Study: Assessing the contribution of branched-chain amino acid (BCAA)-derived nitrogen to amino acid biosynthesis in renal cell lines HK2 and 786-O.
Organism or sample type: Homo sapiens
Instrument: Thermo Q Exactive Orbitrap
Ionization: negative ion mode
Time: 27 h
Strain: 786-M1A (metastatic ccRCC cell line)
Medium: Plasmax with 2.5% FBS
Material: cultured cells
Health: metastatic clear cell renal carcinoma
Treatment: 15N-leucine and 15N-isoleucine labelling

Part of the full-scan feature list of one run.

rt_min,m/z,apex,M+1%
11.83,206.949,7.7e4,-
11.83,172.951,5.5e4,-
11.85,84.009,6.7e5,-
11.85,95.980,4.9e5,-
11.85,156.942,3.9e5,-
11.85,162.959,2.9e5,-
11.85,262.907,1.9e5,-
11.85,222.914,1.8e5,-
11.85,328.878,1.8e5,-
11.85,281.150,1.3e5,-
11.85,400.867,1.1e5,-
11.85,274.880,9.7e4,-
11.85,167.057,6.1e4,-
11.85,312.913,5.9e4,-
11.85,268.924,5.7e4,-
11.85,180.812,5.0e4,-
11.88,146.965,7.1e5,-
11.88,144.975,4.3e5,-
11.88,117.928,3.5e5,-
11.88,273.882,2.9e5,-
11.88,196.902,2.9e5,-
11.88,192.911,2.8e5,-
11.88,184.967,1.9e5,-
11.88,143.915,1.7e5,-
11.88,350.860,1.6e5,-
11.88,132.923,1.2e5,-
11.88,166.957,1.2e5,-
11.88,118.926,8.7e4,-
11.88,118.918,8.4e4,-
11.88,270.888,6.2e4,-
11.88,94.964,5.3e4,-
11.90,611.143,8.1e5,-
11.90,98.967,6.7e5,-
11.90,183.082,6.0e5,-
11.90,114.056,3.4e5,-
11.90,662.100,2.9e5,-
11.90,99.926,2.1e5,-
11.90,111.020,2.0e5,-
11.90,122.967,1.7e5,-
11.90,180.066,1.3e5,-
11.92,231.027,6.9e4,-
11.94,121.029,8.0e5,-
11.94,145.123,2.1e5,-
11.94,117.928,1.5e5,-
11.94,96.960,1.4e5,-
11.94,394.850,1.1e5,-
11.96,188.939,1.4e5,-
11.96,194.988,9.1e4,-
11.96,301.071,7.0e4,-
11.96,260.960,6.9e4,-
11.96,355.040,5.5e4,-
11.98,129.092,5.4e5,-
11.98,217.991,3.4e5,-
11.98,154.996,2.4e5,-
11.98,236.987,2.4e5,-
11.98,87.008,2.1e5,-
11.98,94.993,1.6e5,-
11.98,125.097,9.9e4,-
11.98,306.979,8.7e4,-
11.98,462.933,7.8e4,-
11.98,261.108,5.9e4,-
12.00,384.956,2.6e5,-
12.00,215.936,2.6e5,-
12.00,454.570,1.4e5,61
12.00,224.915,1.2e5,-
12.00,134.961,1.1e5,-
12.00,221.946,8.5e4,-
12.00,330.879,7.8e4,-
12.00,155.071,7.4e4,-
12.02,229.011,2.9e5,-
12.02,80.012,2.7e5,-
12.02,76.970,2.4e5,-
12.02,146.024,2.3e5,-
12.05,331.947,8.2e5,-
12.05,274.024,3.8e5,-
12.05,232.939,3.4e5,-
12.05,133.022,2.5e5,-
12.05,260.891,1.0e5,-
12.07,140.011,4.5e5,-
12.07,96.977,2.5e5,-
12.07,254.936,1.3e5,-
12.07,456.845,9.9e4,-
12.07,124.001,5.6e4,-
12.09,102.064,1.5e5,-
12.09,326.988,8.3e4,-
12.09,652.798,7.8e4,-
12.09,227.201,7.5e4,-
12.11,146.024,2.5e5,-
12.11,238.976,2.3e5,-
12.11,152.986,1.9e5,-
12.11,122.033,1.1e5,-
12.11,166.050,8.1e4,-
12.11,153.071,7.8e4,-
12.11,237.980,7.3e4,-
12.11,352.913,6.9e4,-
12.13,221.059,4.4e5,-
12.15,180.899,1.7e5,-
12.15,632.780,1.5e5,-
12.15,78.956,1.1e5,-
12.15,94.030,9.0e4,-
